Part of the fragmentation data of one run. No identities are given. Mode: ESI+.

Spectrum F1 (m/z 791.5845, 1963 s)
(313.1361, 0.23)
(473.3209, 0.16)
(501.8511, 0.21)
(521.3386, 0.44)
(527.4632, 0.34)
(547.0135, 0.37)
(575.4365, 0.53)
(631.5524, 0.15)
(674.1152, 0.27)
(676.3353, 0.21)
(685.5773, 0.15)
(687.0237, 0.14)
(704.8692, 0.19)
(722.6342, 1.00)
(724.5342, 0.34)
(737.7095, 0.15)
(743.6437, 0.29)
(755.3574, 0.52)

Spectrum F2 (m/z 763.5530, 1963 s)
(289.2908, 0.56)
(334.7788, 0.36)
(468.2183, 1.00)
(551.0723, 0.35)
(563.1790, 0.52)
(576.8328, 0.48)
(579.6478, 0.48)
(601.2119, 0.74)
(604.4556, 0.38)
(627.9021, 0.52)
(639.6495, 0.52)
(649.3686, 0.36)
(694.7435, 0.76)
(695.8277, 0.68)
(704.2313, 0.57)
(705.0457, 0.90)
(708.2557, 0.43)
(717.4922, 0.65)

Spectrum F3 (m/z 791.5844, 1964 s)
(368.3123, 0.23)
(498.9696, 0.34)
(521.4804, 0.54)
(554.7433, 0.38)
(581.0638, 0.24)
(655.0243, 0.65)
(664.6193, 0.67)
(665.2545, 0.29)
(665.9140, 0.54)
(676.9535, 0.28)
(707.0403, 0.39)
(709.3964, 0.29)
(714.2294, 0.59)
(722.5918, 1.00)
(735.4836, 0.53)
(738.4597, 0.26)
(745.5057, 0.48)
(749.5540, 0.52)

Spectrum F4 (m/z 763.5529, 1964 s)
(343.1229, 0.38)
(507.9046, 0.70)
(546.6147, 0.66)
(558.5398, 0.85)
(568.8152, 0.39)
(585.4127, 0.74)
(619.5496, 0.34)
(626.2812, 0.39)
(631.2536, 0.45)
(633.3694, 0.49)
(636.4933, 0.42)
(637.3328, 0.47)
(647.2777, 1.00)
(694.4461, 0.39)
(695.8622, 0.44)
(719.2843, 0.49)
(720.6915, 0.93)
(728.3763, 0.41)

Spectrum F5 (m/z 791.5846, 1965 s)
(353.2396, 0.34)
(518.9973, 0.45)
(575.4107, 0.34)
(587.8073, 0.44)
(629.3634, 0.28)
(633.5598, 0.35)
(647.5846, 0.27)
(655.1471, 0.33)
(655.9807, 0.30)
(660.3278, 0.51)
(664.5313, 0.45)
(675.8449, 0.34)
(683.6198, 0.27)
(707.5588, 0.48)
(722.8022, 1.00)
(733.5733, 0.36)
(744.5523, 0.93)
(746.4004, 0.25)

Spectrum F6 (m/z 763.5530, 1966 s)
(283.2592, 0.49)
(284.2247, 0.41)
(339.4139, 0.37)
(380.3214, 0.52)
(392.8097, 0.37)
(431.2223, 0.50)
(527.3848, 0.42)
(549.5380, 0.44)
(589.4479, 0.57)
(596.3885, 0.31)
(600.9071, 0.47)
(609.2267, 0.53)
(634.6846, 0.32)
(636.4418, 1.00)
(638.4777, 0.68)
(700.5162, 0.36)
(703.4688, 0.37)
(727.8966, 0.31)

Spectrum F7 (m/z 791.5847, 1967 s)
(436.9469, 0.54)
(470.3895, 0.41)
(522.6483, 0.29)
(528.2289, 0.42)
(596.7045, 0.35)
(608.4175, 0.63)
(619.5862, 0.40)
(631.8368, 0.74)
(665.6990, 0.64)
(672.7276, 0.29)
(676.1462, 0.51)
(684.4088, 0.66)
(705.6414, 0.43)
(722.7162, 0.88)
(724.5948, 0.52)
(730.5157, 0.85)
(732.6006, 0.76)
(754.3195, 1.00)

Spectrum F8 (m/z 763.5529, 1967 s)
(390.8633, 0.80)
(412.8954, 0.33)
(506.4070, 0.50)
(510.0928, 0.32)
(526.9670, 0.38)
(529.4062, 0.57)
(558.4053, 0.45)
(598.9700, 0.77)
(626.5901, 0.44)
(627.5309, 0.75)
(636.4427, 1.00)
(637.3404, 0.57)
(638.4343, 0.59)
(677.7270, 0.51)
(694.7097, 0.57)
(705.5304, 0.60)
(717.6456, 0.46)
(721.6558, 0.50)

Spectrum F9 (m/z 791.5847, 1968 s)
(438.9048, 0.62)
(519.5046, 0.80)
(544.9051, 0.54)
(545.4479, 0.58)
(548.5892, 0.49)
(603.4766, 0.62)
(653.5147, 0.55)
(655.7701, 0.60)
(662.6191, 0.88)
(664.3298, 1.00)
(665.4224, 0.51)
(672.5055, 0.94)
(676.4113, 0.61)
(705.5616, 0.48)
(706.3583, 0.91)
(731.6400, 0.70)
(744.4283, 0.86)
(745.3026, 0.54)

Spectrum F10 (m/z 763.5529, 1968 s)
(468.5127, 0.37)
(482.7963, 0.67)
(564.4821, 0.31)
(570.2274, 0.26)
(592.7890, 0.44)
(593.3193, 0.57)
(596.3903, 0.31)
(626.4567, 0.63)
(627.3420, 0.56)
(636.6551, 0.27)
(646.5085, 0.25)
(647.7336, 0.88)
(676.6184, 0.48)
(688.8798, 0.49)
(694.6005, 0.39)
(695.5938, 0.37)
(702.6826, 0.35)
(717.4447, 1.00)

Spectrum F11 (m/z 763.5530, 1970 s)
(455.0753, 0.46)
(493.5918, 0.43)
(515.7482, 0.29)
(599.3994, 0.32)
(619.5721, 0.29)
(628.1480, 0.41)
(636.3829, 0.21)
(637.4432, 0.37)
(638.0365, 0.38)
(646.1104, 0.24)
(682.3870, 0.24)
(694.8522, 0.94)
(695.4691, 0.41)
(716.8199, 0.22)
(717.8405, 1.00)
(720.3294, 0.23)
(721.7040, 0.41)
(728.0447, 0.33)

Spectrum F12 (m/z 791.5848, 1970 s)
(493.1533, 0.58)
(549.4879, 0.77)
(552.5855, 0.54)
(597.5603, 0.75)
(637.3271, 0.52)
(674.4476, 0.53)
(675.2240, 0.46)
(686.1844, 0.63)
(702.9324, 0.57)
(706.4546, 0.88)
(707.6038, 0.74)
(713.9444, 0.45)
(722.4775, 1.00)
(724.1594, 0.78)
(749.7936, 0.63)
(753.0564, 0.49)
(755.0304, 0.61)
(756.2024, 0.39)

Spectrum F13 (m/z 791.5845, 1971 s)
(253.1541, 0.46)
(499.1764, 0.45)
(520.6434, 0.55)
(522.8008, 0.52)
(662.7521, 0.68)
(664.2542, 0.38)
(705.1592, 0.85)
(707.6341, 0.40)
(708.3830, 0.47)
(717.0172, 0.47)
(731.4059, 0.42)
(732.7338, 0.71)
(738.5004, 0.40)
(745.3433, 0.40)
(746.0778, 0.47)
(749.5168, 0.34)
(750.2202, 1.00)
(756.4520, 0.33)

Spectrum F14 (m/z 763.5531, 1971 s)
(251.1520, 0.35)
(371.8052, 0.39)
(469.0027, 0.25)
(510.5017, 0.27)
(525.8154, 0.27)
(538.4932, 0.41)
(559.1077, 0.30)
(569.5051, 0.22)
(604.7000, 0.22)
(626.6839, 0.65)
(636.0839, 1.00)
(637.0778, 0.45)
(638.1059, 0.39)
(645.1424, 0.45)
(646.5105, 0.24)
(694.6788, 0.60)
(695.3151, 0.46)
(706.0532, 0.49)

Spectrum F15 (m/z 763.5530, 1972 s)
(395.0819, 0.36)
(550.0676, 0.69)
(558.7283, 0.63)
(565.3348, 0.53)
(590.2649, 0.24)
(594.4711, 0.61)
(626.8619, 0.45)
(636.3921, 0.34)
(646.0839, 0.72)
(655.0730, 0.47)
(685.1166, 0.40)
(695.1656, 1.00)
(702.1404, 0.38)
(702.7504, 0.43)
(703.6793, 0.33)
(704.4390, 0.49)
(708.4325, 0.62)
(719.4766, 0.60)

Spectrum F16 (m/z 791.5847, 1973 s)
(519.3180, 0.24)
(521.4508, 0.64)
(522.4877, 0.41)
(526.4193, 0.29)
(586.5499, 0.45)
(598.2355, 0.48)
(605.6821, 0.28)
(608.5264, 0.38)
(626.2308, 0.18)
(636.5869, 0.21)
(641.5029, 0.20)
(654.7280, 1.00)
(656.2210, 0.30)
(665.1620, 0.22)
(672.5797, 0.62)
(684.4478, 0.24)
(707.5169, 0.57)
(722.8207, 0.49)

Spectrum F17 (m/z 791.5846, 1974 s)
(460.9933, 0.37)
(479.3949, 0.36)
(521.3616, 0.60)
(548.4760, 0.41)
(563.4348, 0.64)
(597.0549, 0.46)
(601.7166, 0.40)
(607.4267, 0.34)
(648.3021, 0.36)
(674.6602, 0.47)
(682.6478, 0.39)
(705.1330, 0.37)
(707.5750, 0.40)
(722.2704, 0.83)
(730.4193, 1.00)
(743.8226, 0.43)
(744.6964, 0.56)
(764.1496, 0.54)

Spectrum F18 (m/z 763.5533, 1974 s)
(252.8196, 0.24)
(463.3928, 0.23)
(496.3393, 0.25)
(575.0558, 0.25)
(625.7880, 0.38)
(626.7001, 0.70)
(636.3807, 0.22)
(637.6263, 0.29)
(639.1370, 0.44)
(643.7369, 0.28)
(648.6663, 0.27)
(663.4202, 0.26)
(688.9064, 0.49)
(694.8232, 1.00)
(697.1356, 0.27)
(715.3070, 0.40)
(720.7571, 0.26)
(722.4279, 0.23)

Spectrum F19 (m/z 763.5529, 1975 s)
(517.2887, 0.20)
(518.9897, 0.24)
(522.3408, 0.19)
(536.7941, 0.19)
(576.1147, 0.24)
(590.3767, 0.21)
(604.7778, 0.55)
(626.5510, 0.43)
(635.0287, 0.58)
(638.2598, 0.34)
(646.8437, 0.31)
(652.5671, 0.36)
(670.5627, 0.32)
(678.5134, 0.43)
(694.7137, 1.00)
(704.4307, 0.58)
(705.7659, 0.39)
(716.1415, 0.47)

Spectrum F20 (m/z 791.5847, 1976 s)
(371.7940, 0.40)
(381.7253, 0.28)
(521.6006, 0.53)
(522.4293, 0.58)
(574.3910, 0.32)
(603.1604, 0.27)
(611.3942, 0.44)
(647.2508, 0.32)
(663.2908, 0.52)
(674.2982, 0.45)
(685.5737, 0.41)
(707.2183, 0.89)
(723.9080, 1.00)
(724.5804, 0.26)
(732.7143, 0.60)
(755.5788, 0.26)
(761.2541, 0.77)
(762.3490, 0.51)

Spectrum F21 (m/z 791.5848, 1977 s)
(292.8460, 0.23)
(358.3030, 0.33)
(486.7426, 0.28)
(497.0578, 0.45)
(520.1679, 0.25)
(532.3254, 0.40)
(545.4023, 1.00)
(552.3331, 0.24)
(594.2189, 0.33)
(619.2207, 0.25)
(636.4467, 0.31)
(637.6855, 0.30)
(655.4146, 0.29)
(674.5803, 0.38)
(699.6161, 0.26)
(705.5455, 0.33)
(732.4816, 0.65)
(754.7928, 0.39)

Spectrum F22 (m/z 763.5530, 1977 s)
(347.1950, 0.57)
(396.0621, 0.40)
(442.1996, 0.49)
(501.8129, 0.41)
(506.1953, 0.63)
(511.5191, 0.83)
(595.5734, 0.46)
(613.2847, 0.42)
(625.6693, 0.49)
(626.6811, 0.90)
(655.7356, 0.64)
(671.1116, 0.78)
(681.0329, 0.43)
(694.7280, 0.52)
(695.5278, 0.38)
(704.0197, 1.00)
(705.8118, 0.68)
(717.5833, 0.41)

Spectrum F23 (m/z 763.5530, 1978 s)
(354.9498, 0.38)
(438.3220, 0.44)
(522.8401, 0.39)
(577.1910, 0.35)
(596.5716, 0.39)
(605.1686, 0.62)
(619.4566, 0.33)
(626.9350, 0.40)
(634.3878, 0.57)
(645.3219, 0.47)
(646.5405, 0.56)
(656.2496, 0.47)
(677.6351, 0.42)
(703.5776, 0.61)
(704.7867, 1.00)
(708.4985, 0.33)
(726.5001, 0.35)
(734.4067, 0.39)

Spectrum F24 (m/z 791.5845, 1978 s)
(255.1621, 0.34)
(304.2650, 0.35)
(519.3262, 0.32)
(521.1656, 0.67)
(545.5938, 0.41)
(572.9024, 0.40)
(623.3810, 0.38)
(636.3165, 0.42)
(664.7038, 0.25)
(665.3899, 0.26)
(675.0643, 0.69)
(705.6451, 0.39)
(707.3618, 0.32)
(722.5176, 0.31)
(723.1974, 0.71)
(737.9799, 0.31)
(744.8215, 1.00)
(747.6296, 0.56)

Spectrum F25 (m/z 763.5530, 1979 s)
(518.4257, 0.34)
(590.7420, 0.70)
(626.9042, 0.38)
(636.4059, 0.39)
(637.7062, 0.67)
(648.5493, 0.42)
(678.6544, 0.41)
(682.3481, 0.48)
(694.1634, 0.45)
(694.6680, 0.40)
(701.4073, 0.78)
(704.0871, 0.35)
(705.3127, 1.00)
(708.8126, 0.60)
(716.6208, 0.94)
(717.5403, 0.67)
(718.6044, 0.49)
(720.9753, 0.37)

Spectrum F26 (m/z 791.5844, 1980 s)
(344.3133, 0.32)
(446.8915, 0.50)
(486.1945, 0.31)
(504.8367, 0.35)
(586.4859, 0.38)
(615.3133, 0.37)
(618.5792, 0.42)
(639.2223, 0.62)
(662.8400, 0.37)
(666.2518, 0.54)
(680.4474, 0.33)
(705.2505, 0.38)
(714.2044, 1.00)
(722.5202, 0.47)
(734.1310, 0.50)
(745.7875, 0.37)
(749.3665, 0.86)
(755.6122, 0.42)

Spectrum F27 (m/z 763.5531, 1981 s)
(555.6186, 0.55)
(587.1382, 0.33)
(594.4676, 0.29)
(602.9359, 0.38)
(604.7568, 0.38)
(620.3680, 0.32)
(627.2005, 0.55)
(635.5309, 0.28)
(636.3836, 0.44)
(645.7501, 0.33)
(653.8459, 0.26)
(654.6772, 0.31)
(656.3428, 0.34)
(694.5486, 1.00)
(695.4071, 0.42)
(703.0334, 0.33)
(704.5046, 0.53)
(720.4200, 0.62)

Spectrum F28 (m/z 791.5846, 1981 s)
(545.4075, 0.30)
(552.3831, 0.32)
(563.5897, 0.39)
(564.3231, 0.33)
(604.5613, 0.30)
(647.4793, 0.31)
(669.4190, 0.34)
(672.7818, 0.31)
(674.5520, 0.33)
(676.6110, 0.52)
(705.4511, 0.33)
(707.4618, 1.00)
(718.3303, 0.40)
(723.6503, 0.34)
(731.2285, 0.45)
(733.5410, 0.75)
(744.7211, 0.50)
(755.6859, 0.33)

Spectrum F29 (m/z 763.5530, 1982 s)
(302.3729, 0.97)
(354.8961, 0.73)
(491.9286, 0.47)
(569.7851, 0.64)
(595.5933, 0.57)
(602.6191, 0.50)
(603.3342, 0.36)
(636.4420, 1.00)
(637.4303, 0.51)
(638.3915, 0.42)
(646.4850, 0.56)
(647.0126, 0.35)
(647.8074, 0.39)
(695.3282, 0.90)
(716.5959, 0.76)
(717.9564, 0.69)
(726.2777, 0.56)
(728.8939, 0.51)

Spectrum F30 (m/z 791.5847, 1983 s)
(293.8324, 0.54)
(519.2496, 0.36)
(527.3994, 0.39)
(554.0220, 0.85)
(564.2797, 0.63)
(596.9294, 0.40)
(619.7497, 0.99)
(658.5033, 0.52)
(664.9020, 0.39)
(665.5990, 0.50)
(674.6223, 0.55)
(707.6332, 0.78)
(730.5020, 0.65)
(745.0159, 1.00)
(746.9557, 0.37)
(749.0188, 0.81)
(749.6230, 0.73)
(750.1791, 0.48)

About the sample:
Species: Thalassiosira pseudonana
MS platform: Thermo Scientific LTQ FT Ultra
Extract: 90:10 water:acetonitrile
Method: reverse phase LC, LTQ FT Ultra, ESI positive
Dataset: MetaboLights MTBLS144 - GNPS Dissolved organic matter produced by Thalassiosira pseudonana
